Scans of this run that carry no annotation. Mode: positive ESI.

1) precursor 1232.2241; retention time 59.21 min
peaks = [(639.7521, 100), (613.7732, 92), (519.8508, 41), (657.7626, 37), (637.7548, 36), (611.7742, 31), (521.8497, 29), (517.8535, 24), (638.7540, 24), (612.7766, 21), (572.6743, 16), (656.7644, 11), (655.7601, 11), (520.8522, 10), (640.7537, 9), (86.0969, 7), (614.7778, 5), (501.8406, 4), (598.6884, 4), (442.7668, 4), (90.9772, 4), (515.8559, 3)]

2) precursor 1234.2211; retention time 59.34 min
peaks = [(615.7709, 100), (641.7489, 87), (659.7618, 52), (521.8497, 42), (613.7731, 37), (639.7543, 36), (519.8511, 31), (640.7527, 26), (614.7744, 24), (523.8485, 23), (658.7639, 16), (657.7612, 13), (522.8514, 11), (574.6722, 11), (642.7485, 10), (520.8524, 10), (444.7638, 5), (616.7730, 4), (618.7003, 4), (660.7644, 3), (442.7695, 3), (517.8515, 3)]

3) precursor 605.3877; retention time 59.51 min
peaks = [(605.3876, 100), (67.0042, 11), (90.9770, 3), (95.0859, 2), (493.1901, 2), (251.7851, 1), (198.8000, 1), (118.9938, 1)]

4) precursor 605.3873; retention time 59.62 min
peaks = [(605.3876, 100), (90.9774, 3), (89.0601, 2), (59.0499, 2), (339.1516, 2), (321.1429, 2), (68.9885, 1), (57.0705, 1), (556.4418, 1), (67.0547, 1), (364.7796, 1), (66.0155, 1)]

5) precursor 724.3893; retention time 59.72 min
peaks = [(317.1450, 100), (471.1479, 55), (335.1561, 31), (453.1385, 24), (445.1331, 18), (427.1225, 14), (218.9401, 13), (521.4577, 11), (221.9509, 10), (451.1242, 9), (259.9650, 6), (299.1347, 4), (469.1333, 4), (315.1298, 4), (318.1490, 4), (97.1014, 4), (81.0705, 3), (277.9769, 3), (90.9770, 3), (83.0860, 3), (203.9395, 3), (109.1012, 3)]

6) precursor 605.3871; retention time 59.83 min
peaks = [(605.3874, 100), (90.9770, 5), (321.1378, 1), (525.3087, 1), (339.1511, 1), (530.1281, 1), (268.1825, 1), (83.0856, 1), (198.0707, 1), (236.1056, 1)]

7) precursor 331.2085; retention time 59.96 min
peaks = [(331.2088, 100), (269.2667, 85), (302.8668, 26), (258.8770, 22), (98.9846, 18), (270.2698, 12), (268.2632, 12), (284.8561, 6), (240.8668, 4), (303.8675, 3), (259.8774, 2)]

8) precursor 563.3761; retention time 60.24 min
peaks = [(563.3768, 100), (66.9932, 2)]

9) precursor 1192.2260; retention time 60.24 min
peaks = [(613.7729, 100), (639.7523, 93), (657.7629, 51), (519.8511, 40), (521.8499, 32), (611.7723, 27), (637.7542, 21), (638.7515, 20), (612.7792, 19), (517.8559, 18), (572.6752, 18), (655.7618, 12), (656.7632, 10), (442.7674, 10), (614.7723, 9), (640.7535, 8), (598.6888, 8), (440.7690, 8), (501.8401, 4), (570.6771, 4), (520.8533, 4), (444.7644, 4)]

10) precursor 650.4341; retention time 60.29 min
peaks = [(348.1882, 100), (586.4177, 58), (366.1987, 35), (347.1913, 31), (318.1774, 29), (262.2527, 20), (384.2092, 19), (585.4211, 18), (346.1905, 18), (304.1622, 16), (250.2525, 13), (365.2023, 12), (382.1934, 11), (349.1921, 10), (604.4279, 9), (364.1836, 8), (280.2640, 7), (587.4209, 7), (59.0498, 7), (518.4929, 6), (317.1807, 6), (236.2370, 6)]

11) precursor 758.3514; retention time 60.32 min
peaks = [(184.0733, 100), (572.4036, 17), (185.0770, 16), (568.4068, 15), (570.4035, 14), (474.1173, 13), (571.4062, 9), (569.4083, 8), (492.1300, 6), (86.0969, 5), (364.1818, 3), (473.1204, 3), (360.1876, 3), (186.0774, 3), (362.1843, 3), (382.1925, 2), (475.1211, 2)]

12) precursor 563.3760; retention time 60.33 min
peaks = [(563.3770, 100), (66.9930, 2)]

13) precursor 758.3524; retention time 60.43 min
peaks = [(184.0734, 100), (185.0769, 16), (568.4064, 15), (570.4040, 15), (572.4028, 14), (474.1176, 12), (569.4108, 7), (571.4047, 7), (492.1282, 7), (86.0970, 5), (360.1880, 3), (362.1841, 3), (186.0778, 3), (573.4050, 3), (124.9997, 2), (378.1987, 2), (473.1217, 2), (67.0011, 2)]

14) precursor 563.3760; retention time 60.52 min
peaks = [(563.3769, 100), (364.7810, 1)]

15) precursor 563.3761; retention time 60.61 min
peaks = [(563.3767, 100), (366.7765, 1)]

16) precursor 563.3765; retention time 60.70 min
peaks = [(563.3769, 100), (364.7814, 1)]

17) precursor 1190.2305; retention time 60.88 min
peaks = [(611.7746, 100), (637.7545, 95), (655.7649, 50), (519.8516, 43), (517.8521, 40), (609.7742, 18), (610.7772, 15), (635.7585, 15), (570.6796, 14), (636.7610, 13), (515.8561, 12), (638.7520, 10), (612.7742, 10), (518.8542, 9), (442.7660, 8), (499.8415, 8), (440.7724, 7), (90.9772, 7), (596.6874, 4), (501.8397, 3), (654.7689, 3), (542.6826, 3)]

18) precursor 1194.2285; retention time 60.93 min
peaks = [(641.7502, 100), (615.7712, 96), (659.7606, 43), (521.8491, 42), (639.7518, 35), (640.7529, 33), (613.7732, 32), (614.7723, 30), (519.8513, 29), (523.8488, 28), (574.6718, 21), (657.7575, 15), (658.7623, 15), (522.8489, 14), (600.6879, 13), (520.8520, 10), (642.7524, 10), (444.7624, 9), (442.7673, 9), (616.7700, 9), (573.6768, 8), (546.6757, 5)]

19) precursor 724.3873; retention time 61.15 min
peaks = [(317.1446, 100), (471.1483, 61), (453.1383, 25), (335.1563, 24), (445.1305, 21), (218.9403, 17), (427.1234, 13), (221.9503, 11), (315.1301, 10), (451.1193, 10), (318.1470, 8), (521.4592, 5), (59.0499, 5), (259.9663, 4), (285.2433, 4), (299.1350, 4), (469.1290, 4), (397.1097, 4), (123.1171, 4), (81.0703, 4), (89.0601, 4), (415.1201, 4)]

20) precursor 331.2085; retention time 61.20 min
peaks = [(331.2088, 100), (269.2667, 87), (302.8669, 28), (258.8770, 21), (98.9846, 16), (268.2633, 13), (270.2699, 12), (284.8560, 8), (240.8661, 5), (303.8680, 3), (259.8769, 2)]

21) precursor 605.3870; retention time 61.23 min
peaks = [(605.3876, 100), (90.9768, 2), (321.1429, 2), (318.1795, 2), (81.0704, 2), (69.0705, 2), (453.8904, 2), (309.0370, 1), (348.1844, 1), (100.0994, 1), (80.9482, 1)]

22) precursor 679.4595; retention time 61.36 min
peaks = [(679.4601, 100), (90.9770, 2), (89.0603, 2), (59.0499, 1), (642.3197, 1), (593.2100, 1), (268.0574, 1), (298.2931, 1), (560.5257, 1), (213.7610, 1), (379.1220, 1)]

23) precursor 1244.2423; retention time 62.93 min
peaks = [(641.7494, 100), (615.7704, 99), (659.7601, 48), (521.8491, 41), (613.7712, 41), (519.8511, 40), (639.7515, 36), (640.7533, 36), (614.7735, 33), (523.8478, 25), (657.7610, 18), (574.6704, 17), (658.7654, 16), (522.8493, 12), (600.6862, 10), (520.8504, 10), (642.7499, 9), (616.7720, 8), (517.8532, 8), (444.7655, 8), (572.6755, 7), (442.7672, 7)]

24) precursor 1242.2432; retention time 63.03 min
peaks = [(639.7518, 100), (613.7729, 94), (657.7628, 45), (519.8517, 41), (521.8492, 34), (611.7737, 30), (637.7541, 25), (517.8533, 24), (612.7770, 22), (638.7557, 21), (572.6744, 14), (655.7659, 12), (640.7546, 11), (614.7780, 11), (520.8511, 10), (442.7661, 10), (656.7672, 10), (598.6880, 9), (570.6792, 7), (518.8544, 6), (658.7655, 6), (501.8389, 5)]

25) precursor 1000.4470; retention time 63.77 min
peaks = [(595.4693, 100), (146.9816, 66), (86.0969, 32), (596.4724, 17), (573.4865, 13), (313.2738, 13), (719.4609, 11), (184.0729, 5), (463.2233, 5), (500.3142, 5), (579.2920, 4), (578.7939, 4), (579.7955, 4), (478.3302, 3), (578.2960, 3), (95.0860, 3), (71.0735, 3), (104.1073, 3), (121.1014, 2), (574.4907, 2), (93.0703, 2)]

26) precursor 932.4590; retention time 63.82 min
peaks = [(595.4694, 100), (146.9817, 65), (86.0969, 34), (596.4736, 21), (573.4872, 13), (313.2735, 12), (719.4611, 10), (500.3121, 6), (463.2231, 5), (104.1071, 5), (478.3281, 3), (184.0737, 3), (71.0736, 3), (81.0706, 3), (95.0860, 3), (720.4622, 3), (778.5300, 2)]

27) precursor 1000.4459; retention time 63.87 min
peaks = [(595.4694, 100), (146.9816, 57), (86.0969, 29), (596.4722, 17), (573.4870, 13), (313.2729, 13), (719.4600, 11), (500.3138, 6), (463.2216, 4), (579.2914, 3), (95.0859, 3), (778.5344, 3), (578.7940, 3), (71.0735, 2), (579.7907, 2), (574.4893, 2), (184.0729, 2), (578.2979, 2), (177.1641, 2), (478.3275, 2), (81.0704, 2)]

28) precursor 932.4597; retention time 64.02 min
peaks = [(595.4691, 100), (146.9816, 62), (86.0969, 29), (596.4725, 22), (573.4863, 14), (313.2733, 12), (719.4621, 10), (500.3141, 5), (478.3266, 4), (463.2229, 4), (71.0736, 4), (184.0737, 4), (104.1074, 3), (574.4908, 3), (66.9025, 3), (95.0859, 3), (720.4628, 3), (66.9065, 2), (69.0705, 2), (441.2359, 2), (778.5292, 2), (596.2350, 2)]

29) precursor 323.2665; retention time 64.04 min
peaks = [(262.2140, 100), (294.8355, 42), (323.2658, 14), (59.0499, 9), (263.2171, 7), (232.8349, 7), (250.8463, 5), (295.8372, 4), (308.2428, 4), (57.0707, 4), (101.0602, 4), (276.8251, 4), (264.2303, 3), (81.0704, 3), (83.0860, 3), (95.0860, 2), (82.0269, 2), (269.8932, 2), (67.0548, 2), (121.1014, 2), (69.0705, 2), (131.0705, 2)]

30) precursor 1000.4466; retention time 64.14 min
peaks = [(595.4695, 100), (146.9816, 65), (86.0969, 33), (596.4724, 17), (573.4867, 13), (313.2733, 12), (719.4615, 10), (476.3123, 8), (478.3283, 6), (578.7947, 5), (463.2207, 4), (500.3147, 4), (184.0729, 4), (71.0735, 4), (104.1074, 3), (95.0860, 3), (579.2936, 3), (579.7953, 3), (778.5322, 3), (578.2950, 3), (83.0860, 2), (479.3321, 2)]

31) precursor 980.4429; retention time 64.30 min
peaks = [(146.9817, 100), (571.4694, 42), (86.0970, 29), (549.4870, 22), (572.4729, 19), (550.4921, 11), (695.4617, 8), (476.3129, 7), (478.3314, 6), (595.4687, 6), (573.4781, 5), (500.3141, 4), (696.4627, 4), (417.9220, 4), (754.5348, 3), (439.2242, 3), (184.0735, 3), (95.0860, 3), (71.0735, 3), (551.4938, 3), (81.0703, 3), (635.7733, 2)]

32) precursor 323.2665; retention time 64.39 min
peaks = [(262.2140, 100), (294.8356, 43), (323.2655, 17), (263.2173, 9), (59.0500, 9), (232.8348, 7), (295.8363, 6), (308.2430, 5), (250.8459, 4), (264.2292, 4), (101.0598, 3), (276.8250, 3), (57.0705, 3), (300.8678, 3), (81.0702, 2), (95.0857, 2), (69.0704, 2), (109.1013, 2), (284.3493, 2), (256.8788, 2), (264.8733, 2), (319.1237, 2)]

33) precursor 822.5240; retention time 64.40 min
peaks = [(146.9817, 100), (571.4697, 61), (86.0970, 43), (549.4876, 30), (476.3141, 18), (695.4608, 14), (478.3293, 10), (572.4747, 8), (754.5397, 6), (550.4904, 6), (104.1075, 5), (500.3131, 5), (184.0737, 5), (83.0861, 4), (95.0860, 4), (81.0704, 4), (477.3163, 4), (439.2225, 4), (57.0707, 3), (69.0704, 3), (71.0735, 3), (237.2214, 3)]

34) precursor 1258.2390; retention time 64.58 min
peaks = [(639.7511, 100), (613.7725, 88), (657.7623, 46), (519.8514, 37), (521.8486, 33), (611.7740, 28), (637.7545, 26), (638.7542, 23), (517.8533, 22), (612.7761, 20), (572.6729, 14), (655.7626, 13), (146.9815, 13), (614.7731, 11), (640.7526, 10), (656.7662, 10), (520.8524, 8), (104.1071, 8), (442.7660, 8), (598.6882, 8), (184.0732, 7), (478.3278, 6)]

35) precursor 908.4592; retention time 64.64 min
peaks = [(146.9816, 100), (571.4689, 49), (86.0969, 32), (549.4875, 30), (695.4620, 11), (572.4718, 10), (650.2290, 6), (478.3278, 5), (595.4678, 5), (649.7246, 5), (754.5338, 4), (550.4911, 4), (104.1074, 4), (476.3127, 4), (650.7233, 4), (439.2226, 4), (95.0861, 4), (71.0735, 3), (81.0703, 3), (71.0862, 3)]

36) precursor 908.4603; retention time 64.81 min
peaks = [(146.9817, 100), (571.4694, 50), (86.0969, 35), (549.4872, 32), (695.4600, 12), (572.4740, 10), (649.7295, 9), (476.3131, 7), (550.4916, 5), (650.7232, 5), (754.5458, 5), (595.4757, 5), (650.2249, 5), (439.2228, 5), (478.3303, 4), (104.1074, 4), (95.0860, 4), (71.0736, 4), (81.0704, 3), (649.2236, 3), (71.0861, 3), (184.0731, 3)]

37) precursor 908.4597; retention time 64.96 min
peaks = [(146.9817, 100), (571.4695, 57), (86.0969, 36), (549.4891, 32), (695.4623, 12), (650.2215, 10), (649.7253, 7), (572.4720, 7), (476.3125, 6), (550.4918, 6), (649.2265, 6), (650.7222, 5), (608.0915, 5), (595.4686, 4), (95.0862, 4), (478.3279, 4), (81.0705, 4), (754.5410, 4), (473.1424, 2), (475.1462, 2), (457.1344, 2), (69.0705, 2)]

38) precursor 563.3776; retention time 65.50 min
peaks = [(563.3768, 100), (86.0968, 2), (236.2380, 1), (286.2476, 1), (285.2429, 1), (312.2621, 1), (311.2591, 1), (69.0705, 1), (57.0707, 1), (334.2459, 1)]

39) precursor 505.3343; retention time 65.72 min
peaks = [(505.3362, 100), (86.0969, 26), (445.2711, 8), (163.0153, 6), (124.9999, 4), (446.2747, 3), (181.0260, 2), (184.0733, 2), (340.7988, 2), (338.8014, 2), (195.0030, 2), (364.7790, 2), (87.1003, 2), (95.0860, 1), (83.0861, 1), (342.7975, 1), (69.0706, 1), (81.0704, 1), (71.0735, 1), (311.2572, 1), (366.7780, 1), (109.1014, 1)]

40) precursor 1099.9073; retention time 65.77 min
peaks = [(561.4484, 100), (184.0731, 26), (146.9815, 15), (562.4521, 12), (86.0967, 10), (621.4838, 6), (90.9770, 5), (560.4974, 2), (597.4875, 2), (104.1075, 2)]

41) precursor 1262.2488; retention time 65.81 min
peaks = [(641.7499, 100), (615.7708, 94), (659.7606, 46), (613.7723, 37), (639.7518, 35), (640.7532, 33), (521.8489, 33), (519.8517, 31), (614.7743, 29), (523.8478, 25), (657.7626, 18), (658.7630, 15), (574.6730, 14), (642.7508, 11), (643.7489, 11), (522.8485, 11), (616.7722, 11), (520.8536, 9), (617.7750, 9), (517.8539, 8), (600.6853, 7), (104.1074, 7)]

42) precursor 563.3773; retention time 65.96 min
peaks = [(563.3766, 100), (201.0909, 2), (167.0558, 1), (91.0578, 1), (86.0968, 1), (159.0805, 1)]

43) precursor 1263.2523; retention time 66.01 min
peaks = [(643.7479, 100), (617.7692, 95), (615.7703, 54), (661.7581, 50), (521.8491, 47), (641.7499, 46), (642.7510, 42), (523.8473, 39), (616.7715, 37), (635.7556, 26), (659.7611, 21), (660.7615, 20), (609.7755, 20), (522.8504, 17), (146.9820, 15), (525.8448, 15), (644.7513, 14), (519.8497, 13), (524.8500, 12), (576.6706, 12), (517.8519, 11), (618.7731, 10)]

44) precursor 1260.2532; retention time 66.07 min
peaks = [(639.7518, 100), (613.7729, 89), (657.7623, 45), (519.8514, 39), (521.8490, 33), (637.7538, 30), (611.7737, 30), (638.7552, 25), (517.8539, 20), (612.7763, 19), (615.7715, 15), (614.7752, 15), (640.7521, 14), (572.6729, 14), (641.7475, 13), (655.7640, 12), (656.7664, 11), (520.8529, 10), (659.7610, 8), (658.7660, 7), (598.6884, 7), (444.7635, 6)]

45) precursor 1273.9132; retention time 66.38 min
peaks = [(685.4349, 100), (686.4383, 59), (611.4639, 23), (612.4675, 10), (687.4420, 4)]

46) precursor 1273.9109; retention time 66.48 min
peaks = [(685.4346, 100), (611.4636, 22), (686.4377, 19), (612.4673, 4)]

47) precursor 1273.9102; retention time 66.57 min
peaks = [(685.4348, 100), (611.4637, 22), (686.4381, 17), (612.4673, 3)]

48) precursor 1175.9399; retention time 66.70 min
peaks = [(611.4642, 100), (612.4667, 50), (587.4630, 30), (588.4675, 13), (184.0734, 9), (86.0968, 9), (146.9820, 7), (504.3440, 4), (476.3146, 3), (333.2407, 3), (311.2588, 3), (597.4846, 3), (613.4691, 3), (357.2418, 3)]

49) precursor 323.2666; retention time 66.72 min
peaks = [(262.2142, 100), (294.8358, 35), (323.2654, 13), (232.8357, 7), (263.2174, 6), (59.0500, 6), (308.2433, 5), (295.8373, 4), (264.2305, 4), (250.8457, 3), (101.0600, 3), (269.8922, 3), (256.8788, 2), (300.8683, 2), (254.8824, 2)]

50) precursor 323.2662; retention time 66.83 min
peaks = [(262.2141, 100), (294.8356, 44), (323.2650, 16), (232.8353, 8), (263.2180, 8), (59.0499, 6), (295.8369, 5), (308.2430, 5), (250.8455, 4), (276.8250, 3), (264.2296, 3), (254.8818, 3), (101.0599, 3), (81.0703, 2), (220.8833, 2), (250.8855, 2), (269.8926, 2), (83.0860, 2), (131.0701, 2), (136.0734, 2)]

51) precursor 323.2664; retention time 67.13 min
peaks = [(262.2140, 100), (294.8359, 29), (323.2655, 16), (263.2175, 8), (232.8351, 5), (59.0499, 5), (308.2419, 4), (264.2304, 4), (101.0599, 3), (276.8246, 3), (295.8374, 3), (294.8724, 2), (250.8456, 2), (254.8825, 2), (269.8923, 2), (82.0268, 2)]

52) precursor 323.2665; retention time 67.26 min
peaks = [(262.2141, 100), (294.8356, 24), (323.2647, 15), (263.2176, 9), (308.2436, 5), (59.0500, 5), (264.2299, 5), (232.8350, 5), (86.0970, 3), (295.8347, 3), (250.8464, 3), (264.9452, 3), (67.0099, 3), (276.8243, 3), (57.0706, 2), (300.8680, 2), (101.0600, 2)]

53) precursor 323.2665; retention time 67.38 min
peaks = [(262.2140, 100), (294.8355, 25), (323.2654, 14), (263.2173, 8), (59.0499, 5), (232.8353, 4), (308.2439, 4), (264.2291, 4), (295.8372, 3), (101.0600, 2), (264.9462, 2), (276.8241, 2), (250.8460, 2), (57.0706, 2), (86.0969, 2)]

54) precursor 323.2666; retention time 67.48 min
peaks = [(262.2140, 100), (294.8355, 24), (323.2655, 15), (263.2176, 8), (59.0499, 5), (308.2431, 4), (232.8351, 4), (295.8358, 3), (264.2294, 3), (86.0968, 3), (264.9451, 2), (101.0599, 2), (57.0705, 2)]

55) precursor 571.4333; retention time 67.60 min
peaks = [(486.3678, 100), (471.3442, 31), (487.3714, 14), (571.4327, 9), (472.3481, 5), (175.0730, 3)]

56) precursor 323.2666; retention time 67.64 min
peaks = [(262.2140, 100), (294.8357, 22), (323.2649, 15), (263.2173, 8), (59.0499, 5), (232.8350, 5), (308.2432, 4), (264.2299, 4), (295.8363, 3), (300.8672, 2), (276.8253, 2), (82.0267, 2)]

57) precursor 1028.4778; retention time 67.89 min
peaks = [(146.9817, 100), (623.5001, 99), (86.0969, 40), (601.5186, 26), (624.5029, 22), (747.4925, 11), (184.0734, 9), (602.5231, 6), (806.5627, 6), (95.0862, 5), (491.2489, 4), (681.4846, 4), (104.1074, 3), (81.0704, 3), (311.2583, 3), (121.1014, 3), (528.3455, 3), (85.1017, 3), (478.3292, 2), (535.5074, 2), (83.0861, 2)]

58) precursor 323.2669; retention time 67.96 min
peaks = [(262.2141, 100), (294.8358, 23), (323.2653, 15), (263.2178, 9), (308.2429, 4), (232.8354, 4), (59.0499, 4), (264.2306, 3), (295.8376, 3), (300.8699, 2)]

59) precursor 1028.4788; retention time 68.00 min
peaks = [(623.5004, 100), (146.9817, 98), (86.0969, 34), (601.5192, 26), (624.5032, 19), (747.4927, 13), (602.5226, 6), (184.0734, 5), (491.2548, 4), (95.0861, 3), (104.1074, 3), (81.0704, 3), (681.4783, 3), (806.5627, 3), (528.3459, 3), (748.4968, 3), (83.0859, 3), (85.1017, 2), (177.1638, 2)]

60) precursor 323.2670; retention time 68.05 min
peaks = [(262.2141, 100), (294.8356, 25), (323.2653, 15), (263.2175, 9), (308.2433, 4), (232.8349, 4), (264.2293, 4), (59.0499, 4), (295.8368, 3), (136.0732, 2)]

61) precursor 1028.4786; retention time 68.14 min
peaks = [(623.4999, 100), (146.9816, 95), (86.0969, 37), (601.5178, 25), (624.5034, 18), (747.4918, 10), (184.0732, 9), (602.5200, 5), (491.2538, 5), (528.3453, 4), (95.0859, 4), (109.1013, 3), (81.0702, 3), (90.9769, 3)]

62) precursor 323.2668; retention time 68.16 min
peaks = [(262.2141, 100), (294.8357, 22), (323.2655, 14), (263.2176, 8), (232.8355, 5), (308.2426, 4), (59.0499, 4), (264.2293, 4), (295.8369, 3), (67.0296, 2), (82.0268, 2)]

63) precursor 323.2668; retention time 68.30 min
peaks = [(262.2140, 100), (294.8356, 19), (323.2657, 15), (263.2173, 8), (308.2432, 4), (232.8349, 4), (264.2297, 4), (59.0499, 3), (295.8372, 3)]

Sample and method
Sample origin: Bathymodiolus azoricus
MS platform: Q Exactive
Preparation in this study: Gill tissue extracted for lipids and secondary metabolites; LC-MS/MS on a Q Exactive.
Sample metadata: material: gill tissue
Dataset: Bathymodiolus comp
Keywords: metabolomics
Repository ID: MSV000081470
